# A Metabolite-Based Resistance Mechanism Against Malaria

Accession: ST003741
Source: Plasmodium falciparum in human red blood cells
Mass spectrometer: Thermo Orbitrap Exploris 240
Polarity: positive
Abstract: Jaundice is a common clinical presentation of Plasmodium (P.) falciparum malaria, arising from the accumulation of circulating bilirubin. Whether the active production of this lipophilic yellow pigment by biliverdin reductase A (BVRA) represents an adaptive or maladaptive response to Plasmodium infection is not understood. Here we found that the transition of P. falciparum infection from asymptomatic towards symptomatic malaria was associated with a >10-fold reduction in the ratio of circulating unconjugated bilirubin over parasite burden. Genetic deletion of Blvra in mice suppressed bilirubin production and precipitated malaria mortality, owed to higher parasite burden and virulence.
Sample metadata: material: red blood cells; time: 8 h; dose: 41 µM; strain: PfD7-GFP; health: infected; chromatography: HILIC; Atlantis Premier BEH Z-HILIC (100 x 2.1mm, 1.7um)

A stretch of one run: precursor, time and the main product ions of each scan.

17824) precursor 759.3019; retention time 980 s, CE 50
[654.3521, 95]
[747.5035, 100]

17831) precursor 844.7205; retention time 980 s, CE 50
[412.4288, 80]
[482.8735, 100]

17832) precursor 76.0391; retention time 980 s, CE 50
[52.9511, 68]
[53.5711, 73]
[65.0611, 65]
[65.4563, 72]
[70.8558, 65]
[76.0396, 100]

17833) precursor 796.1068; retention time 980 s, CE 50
[413.5648, 76]
[419.3097, 66]
[425.5539, 65]
[439.0482, 62]
[442.4881, 62]
[460.5878, 63]
[471.9351, 74]
[500.0483, 64]
[609.1820, 72]
[630.0425, 66]
[658.7883, 66]
[716.5819, 64]
[753.8901, 71]
[766.7244, 63]
[766.9190, 69]
[794.0012, 100]

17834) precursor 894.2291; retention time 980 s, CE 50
[405.0184, 72]
[407.4706, 66]
[417.1365, 69]
[461.4838, 75]
[484.2862, 79]
[488.5418, 69]
[488.6393, 89]
[524.4765, 70]
[538.0056, 74]
[553.5378, 82]
[567.4988, 73]
[603.9352, 64]
[607.9042, 74]
[628.7568, 69]
[637.3298, 87]
[659.9958, 100]
[742.1230, 86]
[833.4435, 85]
[877.0289, 79]

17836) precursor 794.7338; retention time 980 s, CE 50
[86.0012, 65]
[86.0965, 78]
[110.0713, 100]
[202.8024, 69]
[243.9775, 60]
[398.6895, 64]

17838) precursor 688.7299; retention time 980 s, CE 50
[83.0603, 44]
[84.0809, 49]
[86.0965, 93]
[110.0716, 100]
[156.1170, 44]
[212.8788, 44]
[395.2045, 39]

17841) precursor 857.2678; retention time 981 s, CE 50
[692.3776, 100]
[725.9279, 100]

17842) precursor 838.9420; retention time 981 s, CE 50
[110.0714, 100]
[120.0808, 58]
[129.1022, 41]
[639.0182, 28]

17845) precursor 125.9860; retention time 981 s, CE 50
[42.3349, 48]
[66.4369, 47]
[75.1695, 46]
[108.0448, 100]
[110.3372, 48]
[118.8060, 53]

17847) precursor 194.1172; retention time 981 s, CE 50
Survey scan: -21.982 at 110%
[58.0650, 18]
[95.0979, 12]
[107.0490, 16]
[135.0442, 100]
[194.1174, 49]

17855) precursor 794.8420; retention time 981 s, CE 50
[86.0961, 78]
[110.0714, 100]
[120.0812, 93]
[690.1107, 88]

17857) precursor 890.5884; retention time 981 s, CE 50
[400.1623, 19]
[466.2791, 18]
[467.1852, 25]
[538.2296, 20]
[553.3100, 41]
[620.8482, 18]
[637.3299, 28]
[654.3568, 100]
[655.3630, 25]
[726.3873, 23]
[747.3914, 18]
[749.4462, 21]
[767.4425, 85]
[768.4459, 32]
[772.4274, 39]
[772.9285, 37]
[775.4138, 23]
[786.4521, 18]
[795.4215, 20]
[820.4841, 39]
[822.3936, 21]
[828.4381, 23]
[830.8002, 19]
[860.4497, 20]
[864.4720, 23]
[866.5142, 32]
[867.5093, 21]
[888.4642, 19]

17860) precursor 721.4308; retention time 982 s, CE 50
[510.8299, 100]

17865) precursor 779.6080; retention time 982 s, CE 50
[539.9915, 99]
[741.5767, 100]

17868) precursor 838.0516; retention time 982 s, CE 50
[784.2720, 100]

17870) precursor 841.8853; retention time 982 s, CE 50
[400.1617, 32]
[405.2242, 35]
[446.1921, 24]
[449.2587, 30]
[467.1934, 53]
[495.2629, 31]
[538.2313, 41]
[553.3132, 54]
[554.2982, 37]
[637.3199, 26]
[641.3511, 26]
[654.3619, 100]
[655.3576, 39]
[656.3610, 32]
[709.3903, 29]
[726.4002, 30]
[736.4110, 47]
[749.4517, 31]
[750.4340, 34]
[767.4485, 100]
[768.4573, 41]
[820.7865, 35]

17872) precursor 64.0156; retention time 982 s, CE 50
[44.7905, 100]
[55.9772, 95]

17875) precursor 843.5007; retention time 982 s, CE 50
[553.3049, 43]
[634.8719, 40]
[654.3630, 100]
[720.3842, 44]
[749.4332, 48]
[767.4456, 72]
[768.4370, 36]
[823.3806, 35]

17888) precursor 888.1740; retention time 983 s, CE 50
[110.0712, 100]
[120.0815, 42]
[129.1026, 38]
[210.9771, 20]

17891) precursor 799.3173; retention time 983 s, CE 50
[632.8430, 45]
[637.3394, 53]
[654.3606, 67]
[671.3682, 52]
[767.4473, 100]

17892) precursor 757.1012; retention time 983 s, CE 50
[654.3563, 100]

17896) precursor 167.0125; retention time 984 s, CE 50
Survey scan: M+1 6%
[41.4737, 8]
[43.3677, 8]
[50.8345, 9]
[54.5998, 8]
[84.9594, 100]
[120.5801, 9]
[138.4913, 8]

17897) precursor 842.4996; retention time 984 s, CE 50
[623.8337, 100]
[754.8940, 83]

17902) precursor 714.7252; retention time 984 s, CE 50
[437.0526, 70]
[570.9615, 100]
[575.3830, 72]

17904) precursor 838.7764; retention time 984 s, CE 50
[110.0714, 100]
[115.1982, 23]
[120.0812, 38]
[129.1026, 48]
[142.5644, 21]
[165.6846, 25]
[204.4358, 23]
[210.6607, 20]
[228.4347, 29]
[290.4339, 22]

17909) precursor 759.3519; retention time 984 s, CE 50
[654.3593, 100]
[722.8530, 74]

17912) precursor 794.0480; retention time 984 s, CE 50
[84.0808, 93]
[110.0713, 100]
[196.0160, 93]
[265.9897, 80]
[725.6335, 99]

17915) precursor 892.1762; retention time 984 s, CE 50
[575.3172, 90]
[637.3300, 100]

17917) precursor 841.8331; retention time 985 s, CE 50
[425.2144, 34]
[467.1912, 71]
[518.7860, 27]
[530.3112, 37]
[546.2627, 37]
[553.3114, 54]
[554.3000, 44]
[608.3411, 39]
[637.3160, 45]
[654.3607, 100]
[655.3554, 59]
[682.3922, 32]
[767.4460, 86]
[768.4370, 49]
[772.9249, 38]
[820.5008, 44]
[838.4440, 35]

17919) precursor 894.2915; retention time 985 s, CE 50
[571.6088, 74]
[767.4502, 100]
[845.6320, 69]

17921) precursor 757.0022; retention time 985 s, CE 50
[494.2593, 90]
[654.3588, 100]

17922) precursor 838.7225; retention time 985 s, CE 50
[110.0712, 100]
[120.0805, 40]
[129.1028, 43]
[136.0759, 29]

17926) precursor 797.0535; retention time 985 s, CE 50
[410.6161, 24]
[445.2059, 41]
[467.1864, 40]
[546.2628, 28]
[553.3079, 30]
[637.3358, 32]
[654.3619, 100]
[751.4442, 27]
[767.4492, 83]
[768.4418, 28]
[773.4196, 43]
[790.4269, 45]
[794.9509, 40]

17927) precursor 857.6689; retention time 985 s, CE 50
[725.9358, 93]
[726.4269, 69]
[790.4945, 100]

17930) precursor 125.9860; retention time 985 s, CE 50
[58.1919, 49]
[84.9599, 88]
[100.3758, 45]
[108.0443, 100]

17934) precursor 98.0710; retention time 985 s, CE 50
[56.7853, 72]
[98.0713, 100]

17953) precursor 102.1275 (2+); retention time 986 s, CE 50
[51.6744, 4]
[58.0595, 5]
[70.4977, 5]
[94.3794, 4]
[102.1276, 100]

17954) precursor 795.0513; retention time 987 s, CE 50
[94.7815, 98]
[114.4678, 83]
[284.1053, 83]
[499.0422, 100]

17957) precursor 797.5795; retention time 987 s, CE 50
[467.1888, 69]
[505.3501, 59]
[553.3087, 67]
[654.3577, 100]
[726.3798, 64]
[767.4407, 74]
[772.9173, 62]
[792.5201, 72]
[795.6319, 75]

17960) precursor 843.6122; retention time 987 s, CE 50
[654.3610, 66]
[767.4516, 100]
[835.6862, 57]
[840.4600, 51]

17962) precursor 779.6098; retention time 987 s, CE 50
[782.1245, 93]
[839.1383, 100]

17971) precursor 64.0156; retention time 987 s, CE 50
[41.8056, 80]
[42.4871, 71]
[46.5355, 100]
[51.6642, 81]
[51.9956, 79]

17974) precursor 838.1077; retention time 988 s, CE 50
[110.0713, 100]
[225.2302, 43]
[347.0905, 46]
[481.1418, 51]
[780.8704, 49]

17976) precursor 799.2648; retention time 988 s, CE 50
[439.2979, 46]
[509.2810, 44]
[538.2247, 76]
[619.3217, 57]
[654.3591, 92]
[656.3755, 45]
[767.4469, 100]
[772.4103, 55]

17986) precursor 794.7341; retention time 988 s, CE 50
[163.2138, 89]
[215.9748, 76]
[439.6812, 100]
[475.6584, 92]

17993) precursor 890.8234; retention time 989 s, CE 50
[467.1888, 31]
[524.2502, 27]
[528.2485, 19]
[553.3117, 48]
[621.3454, 24]
[654.3577, 80]
[655.3590, 37]
[684.3807, 19]
[726.3889, 18]
[749.4421, 37]
[750.4303, 20]
[758.4105, 19]
[767.4398, 100]
[768.4424, 42]
[772.4337, 26]
[772.9276, 25]
[813.4251, 37]
[820.4854, 24]
[822.4268, 22]
[829.4563, 18]
[831.4551, 17]
[842.9501, 21]
[866.5089, 30]

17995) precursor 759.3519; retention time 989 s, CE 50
[678.8196, 84]
[754.8613, 83]
[757.2502, 100]

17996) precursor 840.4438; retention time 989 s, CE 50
[654.3593, 100]
[767.4377, 79]

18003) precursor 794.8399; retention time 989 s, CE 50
[84.0805, 70]
[86.0964, 51]
[110.0709, 100]
[306.7068, 47]

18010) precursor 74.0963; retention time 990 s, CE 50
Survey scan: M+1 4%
[46.0651, 10]
[74.0964, 100]
